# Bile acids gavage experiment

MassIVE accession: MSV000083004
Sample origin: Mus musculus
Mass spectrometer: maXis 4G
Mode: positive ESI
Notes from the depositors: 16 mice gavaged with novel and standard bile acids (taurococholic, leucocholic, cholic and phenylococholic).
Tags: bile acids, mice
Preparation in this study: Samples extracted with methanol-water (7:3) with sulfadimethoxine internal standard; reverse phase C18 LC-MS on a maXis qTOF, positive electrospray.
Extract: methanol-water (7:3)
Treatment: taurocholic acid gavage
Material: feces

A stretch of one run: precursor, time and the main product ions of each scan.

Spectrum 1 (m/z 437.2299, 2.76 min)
m/z интенсивность
116.0732 100
144.0768 37
159.0911 45
171.0746 34
183.0637 40
183.1190 33
187.0784 38
205.0698 42
210.0777 32
231.0982 36
244.1656 35
261.1200 39
266.1451 43
273.1084 33
284.1265 39
306.1045 45
306.1308 32
349.2238 42
377.1483 37
395.2282 59
422.1707 51
435.2877 34

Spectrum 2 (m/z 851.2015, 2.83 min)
m/z интенсивность
208.0604 13
230.0424 100
231.0459 12
248.0517 3
437.1005 4
808.0042 3

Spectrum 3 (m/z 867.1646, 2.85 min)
m/z интенсивность
142.0554 3
162.0576 4
208.0611 34
215.1383 4
216.1282 4
241.1676 3
268.1957 4
276.0890 3
276.1688 3
316.1277 3
382.1466 3
387.1746 4
452.9793 5
453.0598 100
454.0592 32
471.0699 60
472.0699 7
522.2414 7
630.1980 4
646.1510 3
646.7090 4
660.1068 4

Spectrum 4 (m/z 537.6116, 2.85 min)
m/z интенсивность
84.0860 6
162.0579 48
163.0615 8
173.0932 6
190.0515 67
191.0503 10
201.1247 9
208.0601 100
209.0625 20
264.0154 6
282.0274 12
300.0099 5
311.1070 6
328.1793 6
440.2507 24
441.2565 9
453.0573 65
454.0579 19
471.0691 29
472.0561 6
519.2073 6
535.1674 5

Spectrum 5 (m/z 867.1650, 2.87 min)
m/z интенсивность
157.1013 7
167.0627 5
190.0455 7
208.0589 15
214.1193 6
282.0337 11
319.1398 5
365.6664 5
378.0477 6
391.1489 6
400.2148 6
413.0735 5
433.2044 5
437.1143 5
439.1375 6
440.2519 5
451.0825 7
453.0580 100
454.0667 16
471.0692 32
472.0663 7
663.2755 5

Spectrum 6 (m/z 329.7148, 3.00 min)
m/z интенсивность
86.1011 63
101.0751 16
116.0769 17
120.0842 50
123.0479 16
131.0858 28
132.0467 92
133.0502 36
136.0811 19
156.1158 23
158.0926 16
173.1306 47
175.1199 100
185.1657 41
201.1210 17
212.1416 52
215.1386 20
240.1340 46
241.1345 16
244.1079 37
258.1496 20
271.1747 48

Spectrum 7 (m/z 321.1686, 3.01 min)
m/z интенсивность
86.1065 8
104.0581 15
122.0825 8
129.1059 11
130.0890 46
136.0783 47
147.1146 28
160.0759 11
175.1184 11
178.0878 16
185.0739 9
201.1216 10
223.1065 100
224.1124 14
231.0746 14
233.0910 8
249.1594 9
251.1032 15
259.1222 11
260.1983 13
277.1298 12
302.1234 10

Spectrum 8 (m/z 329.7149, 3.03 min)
m/z интенсивность
86.1002 5
105.0615 9
120.0474 4
120.0863 4
132.0469 100
133.0520 11
137.0531 7
156.1161 6
159.0750 5
171.1163 3
173.1291 4
175.1212 9
183.0897 6
185.1649 4
212.1441 4
215.1362 6
216.1142 7
226.1533 4
240.1307 4
244.1077 51
245.1113 9
313.0927 7

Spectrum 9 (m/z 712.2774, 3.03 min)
m/z интенсивность
213.1248 2
225.0734 2
228.0892 2
245.0954 2
330.1159 39
331.1228 7
348.1280 100
349.1323 19
364.1462 3
367.1598 2
370.1159 2

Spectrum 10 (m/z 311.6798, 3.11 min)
m/z интенсивность
94.0352 7
108.0503 11
110.0742 10
116.0761 7
118.0688 12
120.0479 6
126.0569 15
131.1051 6
136.0429 100
137.0491 17
144.0846 12
146.0630 27
147.0657 11
155.1140 7
162.0576 7
170.0606 14
177.0603 7
188.0723 29
209.0913 7
219.0621 7
233.1193 8
285.1244 8

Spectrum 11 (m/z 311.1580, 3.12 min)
m/z интенсивность
80.0523 4
81.0404 4
84.0876 4
96.0474 7
108.0495 10
110.0724 3
117.0572 3
118.0693 11
130.0856 3
136.0413 100
144.0804 3
146.0629 17
147.0659 3
149.0585 5
153.0618 4
156.1009 3
163.0550 3
170.0634 6
185.1019 4
188.0707 7
208.0772 6
234.0994 3

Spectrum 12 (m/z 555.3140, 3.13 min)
m/z интенсивность
100.0784 40
101.0884 10
155.1221 9
157.0821 14
162.0578 9
171.1493 20
186.0869 9
213.0914 10
213.1255 9
225.0999 9
229.1109 17
237.1030 10
271.2072 12
351.0847 9
393.1577 10
421.2072 17
456.2443 9
520.2772 9
537.3030 100
538.3068 54
539.3011 12
555.3142 86

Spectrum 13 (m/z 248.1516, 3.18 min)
m/z интенсивность
84.0863 13
91.0608 10
104.0663 11
105.0731 7
107.0540 9
112.1175 25
113.0757 15
119.0526 6
120.0606 7
131.0544 17
155.1195 45
178.0788 8
179.0869 10
181.0682 11
182.0781 8
197.0960 10
197.1313 11
207.0834 11
208.0886 10
210.0661 19
225.0910 100
226.0933 27

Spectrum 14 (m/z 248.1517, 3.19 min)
m/z интенсивность
84.0856 14
91.0592 21
103.0570 7
107.0518 59
110.1043 11
112.0921 8
112.1167 30
113.0768 13
119.0835 10
120.0584 18
131.0480 10
133.1021 8
135.0487 11
155.1196 43
156.1218 11
181.0676 8
197.0939 9
206.1208 10
210.0657 29
211.0784 19
225.0920 100
238.0383 7

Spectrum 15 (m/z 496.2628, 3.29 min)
m/z интенсивность
137.0641 19
140.0754 11
155.1248 11
169.1352 10
173.1321 10
175.1198 29
182.0869 11
185.0917 10
187.1450 100
197.1308 19
198.1361 10
215.1411 31
225.0880 11
234.0935 10
238.1264 11
281.1512 21
282.1474 18
297.2029 10
376.1449 12
451.2523 14
493.2785 44
494.2840 18

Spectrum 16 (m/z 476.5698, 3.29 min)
m/z интенсивность
110.0774 16
120.0835 65
133.0879 42
136.0787 18
157.1349 84
158.1342 12
175.1205 24
177.1135 31
185.1296 43
185.1629 13
186.1350 13
219.1500 100
220.1526 15
221.1348 15
247.1476 26
251.1226 23
323.0837 12
327.2098 12
351.0866 57
417.2136 17
418.2171 14
459.2728 18

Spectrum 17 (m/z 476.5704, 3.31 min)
m/z интенсивность
86.1005 31
110.0740 35
120.0863 78
133.0879 25
136.0788 14
157.1349 100
173.1304 17
175.1206 31
177.1130 15
185.1277 53
185.1665 22
213.1197 16
219.1504 75
220.1538 15
247.1487 23
251.1246 16
252.1118 14
325.1020 21
351.0853 21
367.1326 19
417.2248 29
459.2881 17

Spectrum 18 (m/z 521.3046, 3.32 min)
m/z интенсивность
86.1028 19
110.0746 11
139.0908 11
157.0984 18
157.1350 60
158.1378 16
167.0848 16
169.1338 23
185.0939 16
185.1294 100
195.0747 10
197.1258 17
238.1482 10
266.1481 15
272.1583 27
284.1604 14
298.1669 9
360.1989 14
385.7275 15
429.2498 16
473.2773 24
519.2367 13

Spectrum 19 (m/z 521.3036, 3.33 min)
m/z интенсивность
86.1029 12
157.0986 13
157.1357 55
159.0789 14
169.1353 18
173.1280 11
175.1221 10
185.0931 32
185.1300 100
197.1299 33
200.1014 10
201.1194 10
215.1417 11
227.1390 13
272.1603 27
293.1491 20
294.2172 10
312.1918 10
360.2069 16
429.2381 19
473.2810 16
519.2524 14

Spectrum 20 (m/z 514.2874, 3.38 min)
m/z интенсивность
86.1003 14
107.0530 9
112.0907 11
120.0852 19
132.1069 9
136.0822 12
154.0885 11
155.1200 10
187.1440 9
203.0683 8
206.1176 100
207.1188 9
217.0972 17
220.1306 13
260.1284 19
277.1554 23
277.1925 36
278.1397 61
279.1417 11
294.2190 18
300.0880 8
514.2913 15

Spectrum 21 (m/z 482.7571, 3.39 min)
m/z интенсивность
86.1005 7
116.0745 4
136.0758 6
175.1200 6
187.1449 100
188.1473 7
215.1393 54
216.1430 10
219.1119 5
223.1139 4
225.0768 4
251.1013 5
253.1546 8
266.1613 4
300.1186 5
319.1472 6
328.2314 4
329.2307 4
384.1888 4
407.1804 5
425.2102 22
426.2116 5

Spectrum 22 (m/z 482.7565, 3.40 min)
m/z интенсивность
86.1002 6
115.0905 5
116.0749 4
136.0659 6
175.1210 9
176.1024 4
185.0954 4
187.1458 100
188.1460 11
199.1799 4
211.1432 4
213.0826 9
215.1395 69
223.1095 5
251.1017 6
253.1510 4
255.1146 3
268.1311 4
300.1172 9
310.2167 4
319.1591 4
425.2134 16

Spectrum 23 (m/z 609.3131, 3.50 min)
m/z интенсивность
110.0725 11
116.0726 19
120.0868 10
130.0632 10
156.0785 11
169.1340 17
187.1431 19
201.1284 12
211.1443 13
215.1399 15
239.1437 12
249.1208 31
253.1471 11
259.1409 11
263.1419 17
264.1433 12
265.1536 100
283.1636 48
293.1486 39
311.1608 18
440.2178 13
460.0786 10

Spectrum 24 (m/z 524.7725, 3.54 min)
m/z интенсивность
102.0590 18
129.1057 100
130.1065 8
156.0783 12
157.0984 50
158.0958 17
158.1172 10
175.1203 28
197.1316 8
201.1215 15
237.1239 10
244.0852 9
244.1228 10
279.1347 9
286.1329 9
288.2038 16
329.1504 12
341.1032 14
359.1174 10
435.2709 28
436.2738 18
523.2522 10

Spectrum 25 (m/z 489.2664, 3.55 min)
m/z интенсивность
88.0809 7
98.1001 10
110.0762 6
116.0735 23
120.0835 27
123.0459 9
163.0756 6
165.0592 6
171.1513 12
175.1169 9
191.0680 10
199.1449 100
200.1464 10
225.1007 6
227.1406 25
236.1306 13
253.1498 7
263.1410 15
279.1311 9
290.1379 12
307.1643 15
331.1278 7

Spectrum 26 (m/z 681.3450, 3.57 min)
m/z интенсивность
189.0530 8
203.0674 9
206.1145 21
213.1212 13
223.1511 8
226.1244 10
236.1311 32
253.1530 74
254.1520 11
261.1548 9
290.1575 9
307.1637 10
341.1042 9
385.1409 9
392.1826 9
401.2085 22
412.1732 12
429.2043 28
448.2301 12
564.2685 9
664.3416 10
681.3466 100

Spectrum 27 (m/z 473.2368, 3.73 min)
m/z интенсивность
97.0803 6
107.0534 6
114.1060 45
131.1322 17
187.1471 6
191.0715 5
203.0655 4
219.0656 6
223.0755 19
224.0832 4
255.1008 95
256.1046 18
269.1142 4
279.1019 8
297.1109 100
298.1137 24
315.1219 49
316.1267 9
325.1071 6
414.1907 18
456.2116 11
473.2389 50

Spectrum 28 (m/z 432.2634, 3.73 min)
m/z интенсивность
86.1018 19
123.1205 12
129.1057 8
130.0898 8
136.0785 51
137.0800 9
147.1131 18
159.0677 19
159.0920 8
187.1091 9
199.1588 5
215.1038 23
216.1228 100
217.1266 18
242.1419 7
249.1572 13
260.1949 18
279.0957 23
328.1863 21
378.1646 19
379.1671 7
430.2430 24

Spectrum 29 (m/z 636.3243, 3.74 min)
m/z интенсивность
215.1415 9
229.0927 21
263.1380 100
264.1419 14
293.1501 16
295.1636 17
323.1569 27
331.1854 10
346.1965 25
349.1946 23
359.1797 16
374.1924 32
377.1913 26
440.2178 14
470.2216 20
488.2445 15
506.2462 13
521.2542 10
524.2495 12
555.2782 14
585.2872 27
621.3155 17

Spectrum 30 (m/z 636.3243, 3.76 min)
m/z интенсивность
116.0744 17
229.0913 12
236.1114 27
263.1384 100
293.1476 20
297.1453 15
323.1596 29
341.1674 22
342.1714 9
346.1925 15
349.1976 16
359.1799 12
362.2010 12
374.1920 14
377.1880 51
440.2178 12
470.2354 18
471.2299 12
521.2598 12
524.2551 27
585.2969 16
621.3129 26

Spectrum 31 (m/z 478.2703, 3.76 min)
m/z интенсивность
86.1013 5
88.0442 5
101.0770 14
110.0736 4
116.0726 28
117.0803 4
120.0850 37
130.0547 6
136.0406 3
142.1219 9
143.1175 4
156.0745 3
165.1046 3
169.0970 3
177.0576 5
187.1454 100
188.1490 10
201.1251 3
215.1365 15
237.1131 3
240.1086 3
263.1376 10

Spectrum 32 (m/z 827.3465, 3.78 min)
m/z интенсивность
84.0497 6
165.0780 6
199.1811 6
236.1309 13
253.1580 6
263.1355 7
295.0634 21
301.1175 11
326.1557 7
364.2085 6
394.1369 10
399.2262 6
411.1551 33
412.1510 5
439.1859 8
483.2468 6
499.2628 5
547.2117 16
575.2003 100
576.2058 41
577.2092 6
747.0015 6

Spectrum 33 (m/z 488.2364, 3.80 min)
m/z интенсивность
102.0596 4
108.0466 7
120.0845 5
122.0627 15
126.0576 11
138.0570 37
139.0641 5
148.0407 6
166.0515 100
167.0564 7
170.1194 5
183.1501 5
206.1179 3
211.1461 6
217.1335 15
251.1436 7
259.1410 5
280.1264 6
295.1666 12
341.1684 3
377.1774 4
488.2349 12

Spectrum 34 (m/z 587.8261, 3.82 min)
m/z интенсивность
86.1015 5
101.0751 3
116.0743 3
130.0888 5
143.1197 2
147.1128 6
184.0708 3
187.1448 100
188.1483 10
213.1206 3
215.1391 25
216.1442 3
260.1968 8
263.1418 3
329.1832 3
344.1165 5
356.1616 2
373.2822 8
457.2097 5
469.2446 3
504.3203 3
585.3032 3

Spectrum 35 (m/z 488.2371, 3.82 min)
m/z интенсивность
108.0478 11
116.0754 6
120.0473 6
120.0831 13
122.0619 19
126.0581 15
133.0611 5
138.0578 34
148.0423 6
166.0523 100
167.0575 11
170.1200 10
183.1483 10
211.1438 7
217.1330 19
245.1260 10
251.1316 5
280.1259 6
295.1649 16
341.1722 6
360.1566 8
488.2357 10

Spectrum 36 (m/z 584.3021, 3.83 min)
m/z интенсивность
130.0894 10
147.0484 10
180.1049 12
181.0978 34
187.1456 100
199.1809 12
215.1385 13
217.1369 11
232.1441 16
259.1062 21
260.1288 19
276.1773 14
294.1805 11
322.1732 15
344.1198 38
356.1594 24
423.2440 12
443.2204 10
451.2335 11
469.2467 14
504.3295 10
581.3325 10

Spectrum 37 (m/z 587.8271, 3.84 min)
m/z интенсивность
116.0735 4
120.0848 4
147.1143 11
159.0917 4
180.1021 6
187.1451 100
188.1495 16
211.1082 3
215.1402 27
258.1542 4
260.1979 9
261.1942 4
262.2062 4
263.1386 6
280.1595 3
329.1721 6
343.1615 6
344.1197 6
357.1694 4
373.2807 7
504.3198 6
541.2309 4

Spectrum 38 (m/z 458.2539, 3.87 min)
m/z интенсивность
120.0831 9
127.0855 7
130.0687 8
132.1070 10
136.0429 14
142.0885 24
147.1184 12
159.0926 100
160.0939 8
170.0611 19
175.1224 38
187.1091 75
188.1080 8
227.1758 7
255.1462 13
267.1700 8
272.1732 22
289.1591 17
300.1714 12
342.6922 9
401.2022 8
402.2422 37

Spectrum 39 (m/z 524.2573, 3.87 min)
m/z интенсивность
86.1011 8
130.0654 11
136.0782 9
162.0505 5
166.0843 5
170.0889 6
177.0513 7
180.1031 15
185.0929 6
187.1095 8
190.1077 8
200.0918 10
213.1242 6
218.1027 100
219.1051 14
227.1085 5
228.0820 7
229.1189 5
245.1135 5
313.1740 8
331.1861 27
332.1885 5

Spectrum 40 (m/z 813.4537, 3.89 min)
m/z интенсивность
175.1230 6
214.1207 7
229.1531 7
242.1115 100
243.1139 10
313.1506 88
314.1534 10
408.2220 8
411.2583 14
493.2388 9
511.2491 9
575.3259 67
576.3293 15
589.3110 7
592.3101 23
593.3096 8
610.3212 21
611.3344 6
657.3721 8
703.3915 7
723.4043 11
804.4290 10

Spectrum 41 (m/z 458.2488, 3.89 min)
m/z интенсивность
86.1016 6
110.0759 5
116.0743 5
120.0851 6
136.0412 100
141.0994 4
159.0930 23
166.0845 7
170.1227 4
175.1168 6
187.1099 7
188.1112 5
215.1043 5
228.1350 6
265.1542 18
266.1584 4
269.1314 4
272.1340 8
311.1705 4
368.1815 4
403.2341 4
414.1965 5

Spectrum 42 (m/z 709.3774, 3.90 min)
m/z интенсивность
130.0882 7
137.0638 9
179.0746 7
180.1016 9
250.1408 21
263.1361 7
267.1692 41
268.1751 15
272.1118 7
275.1684 8
277.1243 7
289.1528 8
326.1189 7
361.0984 7
363.2155 6
398.1907 17
415.2235 15
426.1861 10
443.2168 22
531.3137 7
603.2733 6
709.3787 100

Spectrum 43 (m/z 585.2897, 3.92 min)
m/z интенсивность
116.0741 9
120.0837 10
122.0635 8
126.0582 3
136.0795 3
138.0584 15
148.0394 5
166.0518 100
167.0553 12
198.1127 3
213.1263 3
251.1374 5
261.1607 4
263.1371 3
276.1692 3
277.1514 7
295.1641 32
296.1653 6
323.1621 5
541.2632 5
542.2779 4
585.2929 20

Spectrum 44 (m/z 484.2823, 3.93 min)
m/z интенсивность
84.0875 11
107.0556 13
110.0771 22
121.1022 6
143.1220 5
156.0783 10
180.1051 7
188.1527 6
188.1700 6
197.1620 6
204.1015 6
206.1169 100
207.1187 17
211.1459 8
229.1580 5
277.1886 14
294.1556 6
312.1960 10
318.2183 38
319.2152 9
336.2306 29
439.2884 8

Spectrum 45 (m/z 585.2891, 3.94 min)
m/z интенсивность
86.1011 3
116.0745 4
120.0824 13
122.0626 4
126.0575 4
136.0769 3
138.0583 16
139.0611 4
145.1025 3
166.0508 100
167.0552 10
170.1191 5
213.1260 3
251.1391 5
263.1370 3
277.1574 7
279.1335 5
295.1640 25
296.1638 4
541.2628 4
583.3710 5
585.2928 12

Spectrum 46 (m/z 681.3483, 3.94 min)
m/z интенсивность
104.0570 14
136.0759 9
158.1012 17
175.1199 16
203.1235 100
204.1250 11
231.1177 71
232.1182 11
244.0944 11
263.1441 20
304.1573 9
323.0912 10
345.1426 11
460.1874 8
477.2185 8
530.3260 19
531.3252 11
588.2519 13
661.3655 13
662.3832 10
674.3405 8
678.3627 8

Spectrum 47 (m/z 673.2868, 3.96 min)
m/z интенсивность
120.0841 5
129.1024 5
147.0762 4
147.1167 4
173.1259 6
213.1247 5
244.1216 5
265.1605 3
331.1586 4
343.1635 27
344.1716 100
345.1757 24
347.2213 4
359.2033 4
451.2423 5
468.2517 5
469.2560 24
470.2612 5
495.2502 4
548.2000 27
549.2141 8
673.2919 92

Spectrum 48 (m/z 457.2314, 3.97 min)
m/z интенсивность
107.0517 21
126.0897 21
127.1025 7
136.0420 19
136.0801 12
143.1216 16
144.1051 36
149.0605 7
150.0637 9
175.0723 7
177.0582 10
184.0497 7
187.1430 9
192.1018 9
206.1184 100
207.1196 23
272.1718 10
291.1679 8
292.1558 25
298.1194 8
299.2009 8
309.1790 34

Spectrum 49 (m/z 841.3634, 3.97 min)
m/z интенсивность
116.0768 8
137.0644 6
156.1023 6
167.0800 6
253.1570 17
255.1530 6
309.0749 22
310.0705 14
315.1361 7
316.1750 5
425.1720 21
427.2048 7
434.6926 6
467.2114 6
480.1930 6
497.1649 5
561.2177 16
589.2174 100
590.2170 35
591.1993 7
591.2570 8
841.3641 9

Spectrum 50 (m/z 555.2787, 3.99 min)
m/z интенсивность
96.0493 5
116.0731 7
120.0839 12
136.0415 100
137.0459 6
144.1006 5
180.0968 5
190.0703 5
213.0857 5
221.1264 8
250.1587 5
259.1799 5
263.1445 5
264.1459 5
265.1126 6
265.1541 25
286.1850 5
293.1516 5
395.2430 5
458.2283 5
511.2639 7
555.2767 11

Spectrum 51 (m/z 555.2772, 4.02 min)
m/z интенсивность
86.1004 10
116.0734 31
120.0873 19
121.1081 13
134.0613 38
136.0432 100
149.0602 9
156.0829 9
180.1049 18
187.1467 10
213.1212 9
215.1173 11
225.1169 9
230.1393 8
251.1461 9
263.1349 9
263.1755 10
265.1545 28
313.1168 10
327.1529 10
511.2676 11
555.2799 19

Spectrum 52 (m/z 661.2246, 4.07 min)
m/z интенсивность
168.1423 3
180.1065 4
196.1351 3
236.1242 4
253.0902 3
263.1365 3
267.0997 10
268.1030 3
277.0904 3
285.1104 3
294.2169 3
295.0951 100
296.0994 21
297.1050 3
311.1931 4
313.1081 11
314.1135 5
319.1659 2
333.1780 22
334.1822 4
341.1442 6
658.3983 2

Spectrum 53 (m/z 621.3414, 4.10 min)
m/z интенсивность
116.0756 33
120.0828 36
218.1040 38
234.1127 22
237.1584 19
252.1202 22
263.1378 58
311.1731 100
329.1318 18
329.1697 38
331.1848 37
339.1661 27
341.1678 37
357.1684 28
365.2034 29
393.9708 26
455.9883 19
476.0010 21
477.9896 23
540.0027 90
541.0242 27
558.0156 26

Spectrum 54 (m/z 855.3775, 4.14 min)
m/z интенсивность
168.0835 7
213.1260 8
215.1368 11
253.1587 8
279.1292 13
298.1039 8
315.1331 25
317.1387 7
323.0910 21
369.0950 7
396.2353 8
423.1519 10
439.1827 36
440.1861 9
442.2670 8
452.1454 7
479.1751 30
575.2421 15
603.2319 100
604.2285 27
605.2409 8
855.3759 10

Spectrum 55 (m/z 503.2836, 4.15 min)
m/z интенсивность
84.0865 4
86.1007 7
112.1162 25
116.0745 18
120.0836 24
127.0910 4
152.1104 4
159.1196 3
166.0881 3
169.1354 36
171.1129 4
172.1030 3
173.1386 3
180.1028 5
181.1016 3
197.1277 9
211.1461 3
213.1605 100
214.1624 12
215.1369 3
241.1550 16
263.1404 13

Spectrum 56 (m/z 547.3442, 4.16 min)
m/z интенсивность
110.0757 48
116.0740 10
120.0838 20
136.0778 11
146.0842 8
156.0803 75
160.1147 9
170.0611 9
178.0883 64
178.1228 100
179.0880 12
179.1291 15
291.1685 25
291.2082 28
292.2086 7
319.1628 15
319.2065 12
320.1642 7
320.1957 9
432.2850 8
433.2820 8
528.3276 9

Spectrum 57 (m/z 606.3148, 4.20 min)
m/z интенсивность
120.0822 7
149.0614 7
167.0733 6
206.1185 100
207.1220 18
215.1435 6
221.1284 6
236.0933 5
263.1424 9
277.1911 56
278.1924 8
295.1620 8
343.1659 6
359.1618 10
440.2510 47
441.2513 19
442.2629 7
458.2592 35
466.2315 17
468.2502 6
591.3204 6
606.3165 10

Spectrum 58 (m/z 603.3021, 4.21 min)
m/z интенсивность
107.0497 3
116.0749 7
120.0861 4
136.0785 3
156.0681 3
205.1368 7
206.1181 100
207.1226 5
236.0939 4
236.1262 12
263.1370 7
277.1899 47
278.1935 4
293.1806 5
295.1647 4
313.1731 3
424.2679 3
440.2516 50
441.2418 17
442.2682 5
458.2646 54
459.2686 8

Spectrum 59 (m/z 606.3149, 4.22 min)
m/z интенсивность
107.0535 3
165.0599 2
205.1322 2
206.1179 100
207.1206 13
222.1127 4
236.1276 11
277.1908 65
278.1964 11
293.1853 6
294.1923 3
359.1565 3
424.2563 3
425.2392 2
440.2534 52
441.2519 22
442.2382 3
442.2674 7
458.2638 45
459.2652 13
460.2589 3
606.3165 10

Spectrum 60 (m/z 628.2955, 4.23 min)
m/z интенсивность
95.0559 7
107.0528 8
137.0638 9
170.0856 7
177.0741 7
187.1023 10
201.1116 7
206.1160 8
207.0920 6
208.1150 8
235.1334 7
255.0421 7
264.1500 10
265.1216 6
277.1934 9
303.1778 7
315.2479 6
340.1571 6
351.1106 7
382.2351 7
626.3004 7
628.2996 100

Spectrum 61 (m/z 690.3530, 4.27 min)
m/z интенсивность
180.1039 15
186.0913 15
199.1460 10
199.1829 67
227.1751 100
263.1323 11
303.1729 14
304.1591 11
311.0786 11
313.0743 10
326.2409 13
327.2331 10
383.2631 21
384.2612 11
417.2473 12
443.2777 24
482.2909 12
503.3363 11
530.3378 18
541.2955 30
542.3020 13
690.3564 11

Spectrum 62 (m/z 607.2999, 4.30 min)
m/z интенсивность
93.0735 11
107.0556 11
116.0742 44
120.0878 14
137.0984 11
163.0440 11
176.0895 12
177.0603 11
204.0874 100
205.0911 17
206.1180 58
207.1069 12
231.0932 11
261.1575 13
263.1409 40
267.1765 10
277.1908 31
317.1685 65
333.0575 21
345.1667 23
398.1784 11
440.2512 23

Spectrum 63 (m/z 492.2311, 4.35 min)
m/z интенсивность
91.0627 9
116.0363 10
116.0726 35
120.0835 100
121.0869 11
123.0561 11
143.0830 9
148.0812 9
149.0621 11
157.1066 10
169.1072 12
170.0337 10
184.0768 41
202.0816 15
202.1125 11
224.1540 9
249.1539 10
327.1642 9
343.0679 11
369.1463 10
410.2542 19
411.2563 9
